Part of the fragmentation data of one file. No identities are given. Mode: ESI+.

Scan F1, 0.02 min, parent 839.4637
```
280.281 (7.8)
298.233 (52.2)
309.186 (6.6)
311.224 (6.1)
355.172 (12.9)
383.185 (41.0)
414.165 (100.0)
439.265 (12.2)
457.087 (20.1)
471.191 (6.2)
542.158 (12.4)
803.330 (3.5)
811.487 (4.1)
821.355 (64.5)
```

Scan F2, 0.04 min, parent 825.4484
```
266.221 (6.5)
284.223 (42.7)
309.223 (7.3)
311.217 (5.7)
355.183 (12.7)
383.193 (41.4)
414.169 (100.0)
425.264 (11.9)
443.070 (22.8)
471.125 (6.5)
542.124 (13.8)
789.399 (3.3)
797.475 (3.8)
807.331 (69.0)
```

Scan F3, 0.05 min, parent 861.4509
```
564.323 (5.5)
647.349 (5.3)
665.350 (3.9)
742.431 (3.4)
813.483 (35.9)
814.523 (15.6)
815.540 (8.6)
816.520 (4.3)
825.460 (8.2)
826.525 (3.7)
831.512 (8.0)
832.507 (4.9)
833.519 (43.1)
834.530 (19.8)
843.476 (100.0)
844.485 (44.2)
```

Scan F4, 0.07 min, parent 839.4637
```
280.228 (7.4)
281.242 (6.0)
298.266 (61.3)
299.269 (32.0)
309.178 (8.1)
311.211 (8.0)
355.197 (13.6)
356.190 (9.4)
383.194 (42.7)
384.154 (30.5)
414.162 (100.0)
415.152 (83.7)
439.250 (14.2)
440.256 (12.2)
457.132 (23.3)
458.106 (20.9)
542.147 (10.3)
543.145 (13.6)
812.490 (6.1)
821.596 (27.0)
822.449 (94.7)
823.437 (11.2)
```

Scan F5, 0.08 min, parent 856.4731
```
298.212 (3.1)
313.207 (3.0)
331.257 (3.8)
370.160 (4.1)
388.176 (3.2)
414.215 (3.6)
415.145 (3.3)
430.141 (4.0)
484.250 (10.3)
502.274 (39.2)
685.309 (84.8)
724.248 (73.6)
742.231 (20.3)
794.393 (3.1)
820.424 (3.6)
836.847 (3.2)
837.710 (15.0)
838.417 (100.0)
839.375 (12.7)
```

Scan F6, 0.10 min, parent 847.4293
```
564.327 (6.1)
647.345 (5.4)
665.358 (3.5)
799.442 (34.1)
800.496 (15.4)
801.467 (10.4)
802.469 (5.9)
811.468 (7.4)
812.478 (3.3)
817.510 (7.9)
818.648 (7.1)
819.529 (40.2)
820.496 (18.6)
829.432 (100.0)
830.466 (41.8)
```

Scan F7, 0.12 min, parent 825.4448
```
266.239 (6.4)
284.284 (48.3)
285.260 (27.6)
309.202 (5.7)
310.188 (5.9)
311.185 (6.7)
355.192 (10.6)
356.205 (8.6)
383.209 (34.0)
384.157 (32.5)
414.148 (82.3)
415.128 (80.5)
425.307 (9.2)
426.245 (11.0)
443.097 (19.3)
444.103 (21.5)
472.201 (5.5)
542.155 (8.4)
543.179 (13.3)
790.347 (5.7)
808.350 (100.0)
809.412 (11.5)
```

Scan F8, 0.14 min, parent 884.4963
```
331.254 (3.4)
370.149 (3.6)
388.151 (3.5)
484.297 (9.2)
502.250 (36.2)
713.348 (78.2)
726.413 (3.1)
752.226 (71.2)
769.674 (4.5)
770.360 (14.6)
853.424 (4.2)
864.575 (3.3)
865.570 (23.8)
866.448 (100.0)
867.438 (13.7)
```

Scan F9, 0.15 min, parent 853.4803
```
298.275 (8.5)
312.296 (8.6)
383.237 (18.5)
414.122 (54.7)
415.195 (15.8)
443.081 (8.3)
457.002 (10.4)
471.083 (12.0)
484.355 (12.2)
788.395 (9.2)
808.430 (18.5)
815.421 (9.6)
816.356 (15.2)
820.520 (9.2)
821.590 (10.9)
822.406 (10.2)
825.361 (13.6)
826.318 (13.0)
833.421 (48.6)
834.426 (100.0)
835.472 (64.4)
836.546 (9.8)
```

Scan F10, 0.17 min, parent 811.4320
```
411.237 (8.2)
414.255 (5.8)
519.350 (9.2)
520.364 (9.1)
536.410 (8.4)
537.375 (17.6)
562.410 (35.5)
563.425 (12.9)
634.381 (100.0)
635.396 (34.4)
691.398 (11.0)
707.454 (25.2)
708.477 (11.1)
735.371 (15.3)
736.403 (8.3)
753.445 (18.2)
754.469 (7.8)
766.443 (39.7)
767.452 (15.6)
792.419 (43.7)
793.442 (46.3)
794.488 (11.2)
```

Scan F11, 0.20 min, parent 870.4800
```
370.079 (5.0)
484.244 (7.8)
502.284 (33.7)
698.514 (10.6)
699.410 (54.9)
704.456 (6.7)
738.183 (54.8)
755.215 (8.1)
756.322 (15.5)
808.711 (5.3)
821.340 (12.6)
825.396 (14.3)
826.438 (6.8)
833.312 (6.5)
834.458 (6.8)
838.764 (8.2)
839.574 (10.4)
841.489 (7.5)
851.433 (98.2)
852.400 (100.0)
853.401 (16.2)
854.540 (6.1)
```

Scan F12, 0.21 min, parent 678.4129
```
253.047 (10.2)
298.259 (4.8)
435.203 (3.5)
439.653 (4.1)
457.097 (5.0)
571.281 (7.6)
589.237 (100.0)
659.382 (13.3)
660.441 (22.8)
661.437 (8.2)
668.130 (3.8)
669.180 (3.1)
```

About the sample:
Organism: Streptomyces sp. DSM5940
MS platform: LTQ FT
Preparation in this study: n-butanol extracts of culture analysed by data-dependent FT-MS1 / ion trap MS2 on an LTQ FT.
Study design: Streptomyces sp. DSM5940 extracts were analysed by data-dependent LC-MS/MS for GNPS molecular networking, apparently to detect arylomycin-type natural products.
Method: data-dependent acquisition, FT MS1 and ion trap MS2
Project: Streptomyces sp. DSM5940
